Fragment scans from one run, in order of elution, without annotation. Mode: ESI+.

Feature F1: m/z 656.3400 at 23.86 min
small [below 15%]: m/z 184.0714 238.2093 279.6955 390.3006 425.5128 498.0485 501.9980 502.4205 523.3788 525.1687 566.9691 598.5095 610.4299 647.8843
medium [15-50%]: m/z 292.2017 293.2054 527.3679 543.4478 544.4545
large [above 50% of base peak]: m/z 376.2593 377.2625 611.4236

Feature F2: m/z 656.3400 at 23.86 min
small [below 15%]: m/z 543.6508 544.6567 638.8638 640.4284
medium [15-50%]: m/z 610.6522 611.6339
large [above 50% of base peak]: m/z 639.5698

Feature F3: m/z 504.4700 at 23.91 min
small [below 15%]: m/z 142.1502 251.1978 252.2009 277.2131 278.2170 363.3234 365.3292 389.3397 392.3402
medium [15-50%]: m/z 140.1434 141.1468 364.3261 390.3359 391.3372
large [above 50% of base peak]: m/z 504.4652

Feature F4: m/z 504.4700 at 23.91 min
medium [15-50%]: m/z 140.1834 141.1549
large [above 50% of base peak]: m/z 392.4453

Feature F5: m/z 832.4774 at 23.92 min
small [below 15%]: m/z 195.0771 429.2444 503.3300 572.6404 576.3734 646.7682 678.9691 769.6975 774.6213 796.8123 814.1639
medium [15-50%]: m/z 196.1743 281.1299 647.8707 659.5802 719.6814 745.6714 772.7644 815.7897
large [above 50% of base peak]: m/z 355.2374 720.7004 814.8306

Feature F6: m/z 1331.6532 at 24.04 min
medium [15-50%]: m/z 594.9669 730.5576 819.9769 1044.4008 1062.3286 1216.4408 1219.3683 1222.2611 1225.3378 1246.8536 1313.4174
large [above 50% of base peak]: m/z 391.8644 425.3557 695.2583 817.9489 858.9907 978.8243 1092.9943 1205.9399 1220.4333 1251.2645 1309.8361

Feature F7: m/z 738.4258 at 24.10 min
small [below 15%]: m/z 455.3752 624.7383 625.8394 626.7338 638.5824 651.7186 653.6158 659.5708 664.5746 677.8441 679.6327 680.6946 695.0840 702.7368 719.8790
medium [15-50%]: m/z 637.5842 639.5797 678.7941 720.7281 721.7399 729.8965
large [above 50% of base peak]: m/z 693.7703

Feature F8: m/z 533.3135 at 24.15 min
small [below 15%]: m/z 265.3177 379.4390 393.3692 411.4714 445.7124 461.8128 472.7000 473.5186 475.6540 488.5391 489.5091 501.6810 516.5263 518.7083 525.0901
medium [15-50%]: m/z 391.4706 419.5035 421.4154 514.6062
large [above 50% of base peak]: m/z 392.4672 420.4579 515.5605

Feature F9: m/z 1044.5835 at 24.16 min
small [below 15%]: m/z 659.5502 726.5979 789.2839 809.0535 873.7223 932.1329 953.7961 983.7411 1000.5725 1004.2086 1025.7139 1026.3798
medium [15-50%]: m/z 309.3257
large [above 50% of base peak]: m/z 1027.8965

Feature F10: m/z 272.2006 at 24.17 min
small [below 15%]: m/z 143.9466 146.8589 149.1727 162.2016 163.0703 168.1638 169.2204 174.1773 188.2123 189.8096 197.0286 214.1795 215.0196 223.0709 224.2550 231.1230 238.7780
medium [15-50%]: m/z 151.1620 230.2882 256.2491
large [above 50% of base peak]: m/z 212.2267 255.2944

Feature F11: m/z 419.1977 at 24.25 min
small [below 15%]: m/z 307.2569 363.9544
medium [15-50%]: m/z 345.3376
large [above 50% of base peak]: m/z 363.2926 401.3949

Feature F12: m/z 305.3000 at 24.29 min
small [below 15%]: m/z 84.9037 123.8326 187.1650
medium [15-50%]: m/z 139.1796 150.1863 175.1993 188.1811 191.0822 192.1707 205.2291 232.1446 260.0618 277.1973 289.0914
large [above 50% of base peak]: m/z 135.1122 151.1549 217.2677 235.2638 288.2863

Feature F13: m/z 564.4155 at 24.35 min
small [below 15%]: m/z 481.3261 546.6108
medium [15-50%]: m/z 508.5106
large [above 50% of base peak]: m/z 480.5205

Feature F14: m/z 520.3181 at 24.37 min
small [below 15%]: m/z 345.1252
medium [15-50%]: m/z 363.1354 401.1872 475.2598
large [above 50% of base peak]: m/z 419.1977

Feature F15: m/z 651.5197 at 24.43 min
small [below 15%]: m/z 185.0766 480.3583 508.3524
large [above 50% of base peak]: m/z 184.0733 564.4156

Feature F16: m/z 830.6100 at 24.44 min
small [below 15%]: m/z 90.0630 134.0891
medium [15-50%]: m/z 133.0859 311.2850
large [above 50% of base peak]: m/z 309.2788 310.2820

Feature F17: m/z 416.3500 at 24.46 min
small [below 15%]: m/z 149.1338 188.9910 290.2203 311.7129 341.3980 345.9316 354.8197 357.4229 358.6540 385.9483 388.6848
large [above 50% of base peak]: m/z 399.4718

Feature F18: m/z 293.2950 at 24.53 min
small [below 15%]: m/z 84.9518 124.1619 183.2072 192.0609 217.1478 233.2447 284.0230
medium [15-50%]: m/z 123.1451 177.1707 209.2352
large [above 50% of base peak]: m/z 221.2572 236.2824

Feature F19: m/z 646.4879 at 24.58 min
small [below 15%]: m/z 422.4325 492.5476 541.6307 599.6621 631.6388
large [above 50% of base peak]: m/z 534.5259

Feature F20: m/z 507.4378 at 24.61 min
small [below 15%]: m/z 396.1767 447.5015 448.4821 489.5863
medium [15-50%]: m/z 283.2802
large [above 50% of base peak]: m/z 395.4561

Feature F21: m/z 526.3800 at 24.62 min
small [below 15%]: m/z 185.1677 186.1368 506.5604 509.5347
medium [15-50%]: m/z 184.1462
large [above 50% of base peak]: m/z 507.5760 508.5674

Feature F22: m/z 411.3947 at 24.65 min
small [below 15%]: m/z 217.1748 221.2398 289.2140 293.2407 299.3282 327.3732 356.3746 365.4430 369.3583 375.4572 394.3483 396.4333
medium [15-50%]: m/z 355.3225
large [above 50% of base peak]: m/z 393.4695

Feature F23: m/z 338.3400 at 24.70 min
small [below 15%]: m/z 149.1976 284.7216
large [above 50% of base peak]: m/z 283.3449

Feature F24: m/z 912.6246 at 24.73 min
small [below 15%]: m/z 227.9991 303.3774 431.4255 475.5240 487.5314 531.5321 799.8462 800.9728 895.1219
medium [15-50%]: m/z 309.3729
large [above 50% of base peak]: m/z 227.2614 895.9325

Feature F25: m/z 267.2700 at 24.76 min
small [below 15%]: m/z 149.1578 177.0855
medium [15-50%]: m/z 113.1237 127.0838 211.9700
large [above 50% of base peak]: m/z 109.1472 151.1883 165.1973 211.2285

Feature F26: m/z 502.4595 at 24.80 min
small [below 15%]: m/z 364.6566 445.6698 459.4906 474.2737
medium [15-50%]: m/z 439.5300 446.4854 457.4481 467.5020 483.7542 494.2285
large [above 50% of base peak]: m/z 391.2381 485.4981

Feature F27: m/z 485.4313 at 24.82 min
small [below 15%]: m/z 212.9942 267.2774 268.3340 303.2640 340.2976 341.3954 359.3698 401.4894 411.4828 421.4567 426.6600 430.1860 443.5409 453.6775 457.4869
medium [15-50%]: m/z 363.3746 422.5138 425.4912 429.4246 440.5031 466.5585
large [above 50% of base peak]: m/z 467.5616

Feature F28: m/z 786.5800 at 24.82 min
small [below 15%]: m/z 133.0858 283.2629 311.2850
medium [15-50%]: m/z 309.2784 310.2819
large [above 50% of base peak]: m/z 184.0731

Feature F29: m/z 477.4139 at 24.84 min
small [below 15%]: m/z 98.0964 102.1278 109.1011 209.1508 237.1820 251.1978 293.2446 364.2813 405.3696
medium [15-50%]: m/z 140.1069
large [above 50% of base peak]: m/z 211.1662 323.2916 365.2912 477.4159

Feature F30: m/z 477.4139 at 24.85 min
small [below 15%]: m/z 265.2622 322.6818 391.4452 418.3324 430.9153 434.7578 449.7181
medium [15-50%]: m/z 209.2492 211.2507 293.3434 377.3876 419.4741 433.6602 445.6803 461.7030 462.6828
large [above 50% of base peak]: m/z 366.1887 417.5078 421.4537 460.4805

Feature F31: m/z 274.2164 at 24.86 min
small [below 15%]: m/z 109.9332 135.0467 145.1358 149.1885 150.8866 155.1140 175.1617 191.2319 197.9778 199.2553 214.2280 231.0220 233.0710 239.2645 242.2964 243.1617 243.9398 258.2613
medium [15-50%]: m/z 232.2383
large [above 50% of base peak]: m/z 257.3195

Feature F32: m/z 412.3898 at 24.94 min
small [below 15%]: m/z 163.1839 215.1947 231.2596 255.2153 257.3068 269.2970 273.2879 287.2486 291.3024 299.3206 301.3424 313.3589 329.3662 343.4258 355.4241 366.6837 371.4111 384.7118
medium [15-50%]: m/z 353.3047 367.3944
large [above 50% of base peak]: m/z 357.3535 395.4459

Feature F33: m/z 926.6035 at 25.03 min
small [below 15%]: m/z 235.2774 310.7634 363.2943 567.6588 613.7455 657.6849 745.8690 770.9435 839.9409 840.9675 841.6290 865.7050 866.8881 883.0935 908.0906 908.9716 911.0187
medium [15-50%]: m/z 569.6124
large [above 50% of base peak]: m/z 813.8461 814.8423 909.8339

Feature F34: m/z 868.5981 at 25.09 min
small [below 15%]: m/z 199.2545 309.3694 359.4459 431.3875 487.5656 531.5643 644.6904 683.8217 714.8374 715.8674 781.9406 782.9193
medium [15-50%]: m/z 755.8243 756.8951 850.8462
large [above 50% of base peak]: m/z 851.8143

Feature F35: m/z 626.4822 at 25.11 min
small [below 15%]: m/z 133.0859 360.2501
large [above 50% of base peak]: m/z 283.2631 514.3730

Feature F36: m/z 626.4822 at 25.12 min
small [below 15%]: m/z 608.6621 610.2488
medium [15-50%]: m/z 283.3355
large [above 50% of base peak]: m/z 514.5211 609.6047

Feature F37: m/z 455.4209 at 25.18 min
small [below 15%]: m/z 214.0294 392.4771 395.4272 397.4740 409.4831 436.5182 439.2627
medium [15-50%]: m/z 399.2643 437.5141
large [above 50% of base peak]: m/z 140.1343 213.2072

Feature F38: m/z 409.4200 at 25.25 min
small [below 15%]: m/z 149.1194 201.1549 219.1841 287.3017 349.4236 351.4153 353.4134 373.4570 377.4392
large [above 50% of base peak]: m/z 140.1586 391.4730

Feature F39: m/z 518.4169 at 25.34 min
small [below 15%]: m/z 235.0519 333.3759 377.4108 405.6977 417.4926 440.6545 445.4737 461.7246 472.6808 483.6526 486.7038 490.7046 509.9251
medium [15-50%]: m/z 209.2686 290.2633 375.3257 407.6813 441.5248 459.5537 499.5469
large [above 50% of base peak]: m/z 500.6111 501.5242

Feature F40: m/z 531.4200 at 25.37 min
small [below 15%]: m/z 140.1069 459.3798 516.4015
medium [15-50%]: m/z 265.1767 377.3019
large [above 50% of base peak]: m/z 419.2997 531.4249

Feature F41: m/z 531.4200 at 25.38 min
small [below 15%]: m/z 377.4458 420.2709 475.4297 513.5924 514.5046 516.6198
large [above 50% of base peak]: m/z 419.4479

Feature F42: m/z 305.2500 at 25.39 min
small [below 15%]: m/z 123.1312 161.2068 175.8120 219.2382
medium [15-50%]: m/z 135.1673 151.1688 163.1926 179.1795 203.2447 217.2719 231.2594
large [above 50% of base peak]: m/z 149.1761 175.1843

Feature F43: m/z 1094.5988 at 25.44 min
small [below 15%]: m/z 778.7556 983.1963 1076.5801 1077.7312
medium [15-50%]: m/z 341.3387 493.4431 625.5234
large [above 50% of base peak]: m/z 777.6322 909.7448

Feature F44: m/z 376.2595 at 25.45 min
small [below 15%]: m/z 127.1104 141.1489 145.1231 264.1895 292.3183 320.3982 334.3948 341.4037 359.3788
medium [15-50%]: m/z 131.1642 293.3560 302.3094
large [above 50% of base peak]: m/z 358.4142

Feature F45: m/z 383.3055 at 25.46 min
small [below 15%]: m/z 138.1654 155.0664 185.1368 225.0955 239.2525 257.1597 261.2946 267.2910 271.2305 299.3263 309.2973 323.3729 325.3944 341.3505 347.4126 366.3923
medium [15-50%]: m/z 364.4268
large [above 50% of base peak]: m/z 327.2628 365.4343

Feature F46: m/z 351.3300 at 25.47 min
small [below 15%]: m/z 95.1170 113.1447 149.1332 177.1941 189.2435 193.2390 197.1709 225.2700 229.2685 231.2922 249.2982 251.2855 253.2717 277.3235 281.3391 291.3153
medium [15-50%]: m/z 109.1263 151.1797 165.1580 295.3051
large [above 50% of base peak]: m/z 239.2836 315.3721

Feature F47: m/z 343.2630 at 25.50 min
small [below 15%]: m/z 189.1451 217.8500
medium [15-50%]: m/z 287.3183
large [above 50% of base peak]: m/z 217.1809

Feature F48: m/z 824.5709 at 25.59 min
small [below 15%]: m/z 431.3796 487.4730 806.9341
medium [15-50%]: m/z 171.1378 807.7666
large [above 50% of base peak]: m/z 227.2436

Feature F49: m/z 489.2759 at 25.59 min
small [below 15%]: m/z 319.1095 375.1720 377.1513 471.3023
medium [15-50%]: m/z 303.0782 415.2386 433.2138
large [above 50% of base peak]: m/z 359.1410

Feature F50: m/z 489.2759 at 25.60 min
small [below 15%]: m/z 359.3063 415.3959 434.1352
medium [15-50%]: m/z 471.5193
large [above 50% of base peak]: m/z 433.3729

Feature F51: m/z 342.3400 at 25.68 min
small [below 15%]: m/z 282.3159
medium [15-50%]: m/z 312.3260
large [above 50% of base peak]: m/z 324.3260 342.3366

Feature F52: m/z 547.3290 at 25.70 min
small [below 15%]: m/z 417.4784 421.4247 435.5052 445.4612 473.5703 483.5567 484.5085 485.5651 486.7023 488.4467 501.6579 502.6035 503.5776 504.6596 511.4604
medium [15-50%]: m/z 434.4982 487.4835 489.5365 491.4528 528.6130 530.5602
large [above 50% of base peak]: m/z 529.5917

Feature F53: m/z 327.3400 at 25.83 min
small [below 15%]: m/z 97.1294 109.1240 133.1234 135.1757 137.1832 173.1455 197.2462 201.1417 205.2451 215.2740 229.2484 241.1564 251.1336 264.2981 269.3229 291.3485 292.1504
medium [15-50%]: m/z 271.2495 285.3215 310.3715
large [above 50% of base peak]: m/z 243.2531 309.3639

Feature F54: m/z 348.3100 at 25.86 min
medium [15-50%]: m/z 97.0649 97.1011 107.0026 121.0325 122.0968 132.0434 137.1335 138.0915 149.1323 196.2265 205.0951 283.2299 321.0240 335.6892
large [above 50% of base peak]: m/z 95.0859 96.0808 109.1011 123.1166 136.0619 236.1856 330.2774 330.3143

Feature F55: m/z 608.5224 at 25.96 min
small [below 15%]: m/z 309.3743 384.4117 449.5495 453.4957 478.5357 479.5522 488.5282 518.6544 524.5333 546.7433 560.7537 576.7524
medium [15-50%]: m/z 590.7116
large [above 50% of base peak]: m/z 496.5521 561.6696 591.6890

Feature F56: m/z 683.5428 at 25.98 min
small [below 15%]: m/z 249.1425 259.1090 283.1081 353.1494 515.1672 516.4011 573.4136 582.2330 597.4753 653.5468 655.3195
medium [15-50%]: m/z 181.0257 313.1200 543.1899 571.2211 599.2542
large [above 50% of base peak]: m/z 369.1824 627.2831

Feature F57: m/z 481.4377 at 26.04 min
small [below 15%]: m/z 229.1879 285.3034 359.3948 397.4048 407.4496 424.5034 439.4902 445.6565 449.6503
medium [15-50%]: m/z 425.4591 464.4344
large [above 50% of base peak]: m/z 463.5474

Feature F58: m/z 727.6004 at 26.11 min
small [below 15%]: m/z 395.4450 471.3037 543.5720 544.6101 614.6561 615.6249 628.7729 629.7968 639.7245 653.7610 664.7115 666.8844 670.7316 681.7278 682.6768 695.6113 708.8396 710.7467
medium [15-50%]: m/z 709.6932
large [above 50% of base peak]: m/z 667.6259 668.6166 669.5225

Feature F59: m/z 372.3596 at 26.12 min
small [below 15%]: m/z 217.2456 218.2315 246.3020 283.3439 288.3064 311.2560 313.3492 314.3856 327.3297 330.3658 331.3081 342.4177
medium [15-50%]: m/z 316.3437 355.3532 356.2071
large [above 50% of base peak]: m/z 354.4098

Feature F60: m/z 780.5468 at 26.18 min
small [below 15%]: m/z 431.4060 475.4581 487.4597 531.4815 597.7079 667.6838 668.7911 720.7136 761.9399
medium [15-50%]: m/z 721.7222 762.9525
large [above 50% of base peak]: m/z 171.2004 763.7444

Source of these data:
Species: Homo sapiens
Instrument: LTQ Orbitrap Velos
Sample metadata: time: 12 h; method: lipidomics LC-MS/MS positive mode, HSS T3 column, LTQ Orbitrap Velos; material: primary human airway epithelial cells; treatment: mock infection
Title: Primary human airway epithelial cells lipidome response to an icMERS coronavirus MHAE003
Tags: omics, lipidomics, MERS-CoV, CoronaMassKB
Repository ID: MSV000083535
